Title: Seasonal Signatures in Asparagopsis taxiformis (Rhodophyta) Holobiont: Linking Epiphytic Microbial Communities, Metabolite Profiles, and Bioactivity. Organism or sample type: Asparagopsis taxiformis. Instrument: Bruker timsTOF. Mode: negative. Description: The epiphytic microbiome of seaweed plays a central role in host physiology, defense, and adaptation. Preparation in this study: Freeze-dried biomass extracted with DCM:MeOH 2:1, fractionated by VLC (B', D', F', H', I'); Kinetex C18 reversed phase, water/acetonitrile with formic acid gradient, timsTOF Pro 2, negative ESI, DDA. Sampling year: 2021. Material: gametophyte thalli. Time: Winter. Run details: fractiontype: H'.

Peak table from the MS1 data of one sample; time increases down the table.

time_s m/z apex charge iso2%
597 283.5997 1.2e4 - -
597 640.3033 8.9e3 1 -
597 284.1326 7.7e3 - -
597 351.2522 7.7e3 - -
597 283.9255 7.6e3 - -
597 283.8116 7.6e3 - -
597 284.1972 6.6e3 - -
597 441.2631 6.3e3 1 -
597 284.1732 6.0e3 - -
597 365.2659 5.6e3 - -
597 391.0213 5.4e3 - -
597 379.2523 4.7e3 - -
598 793.5142 1.9e5 1 17
600 383.3171 2.8e4 1 -
600 819.5300 1.1e4 1 19
602 383.3533 7.2e4 1 -
602 480.9530 1.0e4 - -
604 309.2804 1.6e5 1 -
604 777.4790 2.6e4 1 13
604 763.4635 2.4e4 1 -
604 527.3960 1.7e4 1 -
604 534.1595 6.0e3 - -
606 827.4951 5.5e4 1 -
606 813.4795 4.7e4 1 -
606 536.1569 1.2e4 1 46
606 451.2935 1.2e4 - -
606 589.4513 1.0e4 1 15
606 803.4507 9.6e3 - -
606 381.3739 5.0e3 1 -
610 831.5030 2.1e4 1 48
610 541.4113 7.6e3 - -
610 556.4581 7.2e3 1 -
610 542.4426 6.1e3 1 -
611 507.4056 4.0e4 1 -
611 493.3897 1.7e4 1 -
611 405.2859 6.2e3 1 -
611 381.3378 5.6e3 - -
611 528.4273 4.8e3 1 -
613 564.4033 6.5e3 1 38
613 140.9381 4.6e3 - -
615 124.9244 7.1e3 - -
615 126.9222 6.1e3 - -
615 720.2945 5.6e3 - -
615 138.9401 5.0e3 - -
617 376.2966 2.5e4 - -
617 335.2959 2.0e4 1 -
617 515.4144 4.7e3 - -
617 182.9889 4.6e3 - -
619 311.2958 2.5e5 - -
619 670.5083 1.0e4 - -
621 389.3095 1.4e5 1 7
623 459.3273 1.1e4 1 -
623 541.4118 1.1e4 - -
623 367.3582 5.7e3 1 -
625 375.2939 9.4e4 - -
625 821.5445 9.6e3 - -
627 443.3536 3.6e4 1 -
627 607.4223 1.9e4 1 -
627 621.4377 1.6e4 1 -
627 897.5370 4.8e3 1 -
628 686.3091 9.5e4 1 6
628 815.4953 7.6e4 1 15
628 829.5106 6.4e4 1 16
628 765.4804 5.1e4 1 15
628 779.4959 4.1e4 1 15
628 700.3247 3.6e4 1 6
628 805.4661 1.6e4 1 45
628 755.4511 1.1e4 1 37
628 769.4887 7.7e3 1 -
628 397.3326 7.4e3 1 -
628 627.5759 6.8e3 - -
628 719.4841 6.1e3 1 -
630 297.2805 1.7e5 1 -
630 351.2035 4.7e3 - -
634 329.2886 9.5e4 1 6
634 687.4880 3.7e4 1 -
634 645.4772 5.9e3 - -
634 423.3477 5.4e3 - -
634 671.4931 4.9e3 1 -
636 668.3189 1.2e4 1 -
636 837.5374 1.1e4 1 20
636 461.3635 8.5e3 - -
636 851.5524 7.7e3 1 -
636 323.2960 6.9e3 1 -
636 619.4214 5.3e3 - -
636 682.3341 4.8e3 - -
638 216.8331 4.7e3 - -
640 365.2854 2.5e5 1 4
640 411.2909 5.3e4 1 5
640 425.3066 1.5e4 1 -
640 855.5265 9.3e3 1 -
640 791.4974 6.8e3 1 -
640 720.2953 5.0e3 1 -
642 841.5108 9.9e3 1 -
642 818.3090 5.7e3 1 -
642 832.3243 5.2e3 1 -
644 112.9857 2.6e4 - -
644 326.2707 1.3e4 1 -
644 831.6753 1.0e4 1 33
644 715.6099 8.6e3 - -
644 555.4273 6.9e3 - -
644 831.5027 6.1e3 1 43
644 597.4533 5.4e3 1 -
644 659.4914 5.3e3 1 -
645 519.3910 3.7e5 1 13
645 687.5789 1.7e5 1 22
645 617.4827 1.1e5 1 21
645 449.2948 5.7e4 1 -
645 395.3899 2.0e4 1 -
645 663.4883 1.0e4 1 31
645 547.4228 7.8e3 1 21
645 441.3378 7.6e3 1 -
647 305.1979 4.7e4 1 10
647 785.6701 2.7e4 1 30
647 162.9828 1.0e4 - -
647 476.3871 7.7e3 - -
647 859.5343 7.5e3 1 56
647 130.9443 5.7e3 - -
647 505.3331 4.8e3 - -
649 713.4385 1.3e4 1 14
649 397.3332 9.4e3 - -
649 325.3116 5.6e3 - -
651 577.4476 1.3e4 1 -
651 675.4882 5.1e3 - -
651 172.9581 4.7e3 - -
653 621.4376 3.4e5 1 9
653 635.4533 2.2e5 1 10
653 336.3276 1.2e5 1 -
653 611.4089 7.4e4 1 33
653 641.5738 2.9e4 1 -
653 575.4324 2.4e4 1 -
653 396.3490 1.4e4 - -
655 654.3029 3.3e4 1 6
655 484.3063 2.2e4 1 -
655 453.2714 1.5e4 1 -
655 761.5789 6.1e3 - -
657 867.5265 1.9e5 1 15
657 881.5421 1.3e5 1 17
657 857.4974 4.5e4 1 41
657 821.5224 1.5e4 1 20
657 875.5922 1.4e4 - -
657 817.5109 1.2e4 1 -
657 462.3597 1.2e4 - -
657 843.5473 9.7e3 - -
657 831.5247 8.7e3 1 -
657 620.4842 7.3e3 - -
657 857.5631 6.1e3 - -
659 718.3152 6.7e5 1 5
659 704.2997 6.4e5 1 5
659 473.3855 2.3e5 1 11
659 312.2917 1.8e5 1 3
659 694.2710 1.0e5 1 35
659 701.5945 8.2e4 1 21
659 677.5501 6.8e4 1 50
659 423.0278 3.3e4 1 -
659 551.3635 2.1e4 1 21
659 409.0121 1.5e4 1 -
659 598.2755 9.3e3 1 -
659 597.3687 7.7e3 1 24
659 705.5792 6.2e3 1 34
659 716.6122 4.8e3 - -
661 533.4066 1.5e5 1 13
661 509.3623 1.4e5 1 43
661 533.3525 5.2e4 1 20
661 239.0780 3.4e4 1 13
661 579.3580 3.3e4 1 20
661 587.3398 2.9e4 1 47
661 653.4596 2.3e4 1 51
661 593.3745 2.0e4 1 -
661 365.1647 1.5e4 1 -
661 677.4496 9.7e3 1 30
661 380.7146 7.8e3 - -
661 611.3302 7.8e3 1 -
661 445.2398 5.8e3 - -
661 118.9265 5.7e3 - -
661 643.5759 5.7e3 1 -
661 705.4738 4.8e3 1 -
662 411.3482 1.1e4 - -
662 668.3186 9.7e3 - -
662 821.6462 6.4e3 1 61
662 741.4799 5.0e3 - -
662 729.6261 4.8e3 - -
662 509.2617 4.7e3 1 35
664 116.9286 1.8e5 - -
664 648.3122 1.1e4 1 -
664 114.9342 9.2e3 - -
664 467.3744 8.5e3 1 -
664 662.3280 7.5e3 1 -
664 641.5380 5.6e3 - -
664 723.4549 5.2e3 - -
664 495.3698 4.6e3 - -
666 311.2961 6.2e5 - -
666 118.9184 5.1e4 - -
666 117.9288 2.1e4 - -
666 161.1005 6.9e3 - -
669 801.5731 8.1e4 1 14
669 815.5888 5.1e4 1 14
669 791.5433 2.4e4 1 45
669 767.4952 2.3e4 1 -
669 781.5101 1.5e4 1 21
669 757.4661 5.4e3 1 42
671 337.3115 9.1e4 1 -
671 609.4525 9.7e3 1 -
671 851.5526 4.7e3 1 -
673 434.3089 1.8e4 1 -
673 556.4585 1.1e4 1 -
673 755.5677 6.7e3 - -
673 493.3536 5.4e3 - -
674 592.4353 1.4e4 1 34
674 602.4640 1.1e4 1 -
674 411.3845 6.1e3 - -
674 616.4795 5.5e3 - -
675 597.4525 6.8e3 1 -
679 460.3437 8.8e3 1 -
679 837.5374 6.2e3 - -
680 353.3429 5.7e3 - -
681 282.2809 2.4e4 1 -
682 686.3093 1.5e5 1 6
682 676.2795 6.7e3 1 37
682 516.2884 4.8e3 1 -
684 700.3250 4.1e4 1 6
684 563.4321 4.9e3 1 -
687 100.9337 1.2e4 - -
692 983.5950 1.0e4 1 18
694 997.6107 1.2e4 1 20
696 937.5897 5.4e3 1 -
700 236.9164 2.5e4 - -
700 122.9695 9.1e3 - -
700 200.8931 5.9e3 - -
700 318.8854 4.8e3 - -
702 238.9125 1.4e4 - -
703 134.8948 2.4e4 - -
704 136.8919 9.1e3 - -
705 276.8752 1.6e4 - -
717 352.8615 5.2e3 - -
722 350.8705 4.8e3 - -
725 194.9060 2.9e4 - -
727 195.9059 5.2e3 - -
728 440.8606 1.7e4 - -
730 718.7612 4.9e3 - -
731 334.8966 3.1e4 1 -
731 206.9501 1.5e4 - -
731 367.8828 1.1e4 - -
731 546.8251 5.0e3 - -
732 400.8683 4.0e4 1 -
732 612.7973 1.1e4 - -
732 506.8324 1.1e4 - -
732 824.7249 6.2e3 - -
732 416.8419 5.2e3 - -
733 144.9755 1.8e4 - -
734 294.9041 2.4e4 - -
734 228.9321 2.3e4 - -
735 188.9395 3.3e4 - -
735 312.9146 1.2e4 - -
736 100.9857 1.3e4 - -
736 347.8866 1.1e4 1 -
737 122.9676 9.2e3 - -
819 400.8684 1.1e4 - -
820 334.8967 1.3e4 - -
822 122.9677 8.4e3 - -
823 239.0779 3.1e4 1 9
823 261.0599 7.6e3 - -
823 221.0673 5.3e3 - -
823 301.0525 5.1e3 - -
825 293.1764 6.4e4 1 -
825 236.1059 1.7e4 1 -
825 221.1547 1.1e4 - -
825 220.1474 7.1e3 - -
825 315.1584 5.6e3 - -
828 440.8607 4.9e3 - -
829 294.9043 1.2e4 - -
830 188.9396 2.5e4 - -
830 228.9321 1.4e4 - -
831 206.9502 1.1e4 - -
832 312.9147 5.9e3 - -
835 277.1846 7.5e3 1 -
837 235.1219 1.3e4 - -
837 221.1550 8.8e3 - -
837 292.1927 5.7e3 - -
839 291.2007 5.1e3 - -
840 311.1689 4.7e3 - -
861 365.1643 8.4e3 - -
867 305.1978 2.0e4 1 -
867 325.3114 1.9e4 1 -
867 329.2886 1.8e4 1 -
868 473.3854 1.0e4 1 -
868 533.4065 4.8e3 - -
870 407.2655 2.6e4 1 11
870 389.3094 1.0e4 1 -
870 443.2422 9.7e3 1 45
870 467.2867 5.5e3 1 -
872 509.3617 6.3e3 1 53
879 205.1597 4.0e4 1 -
885 227.2019 2.2e4 1 -
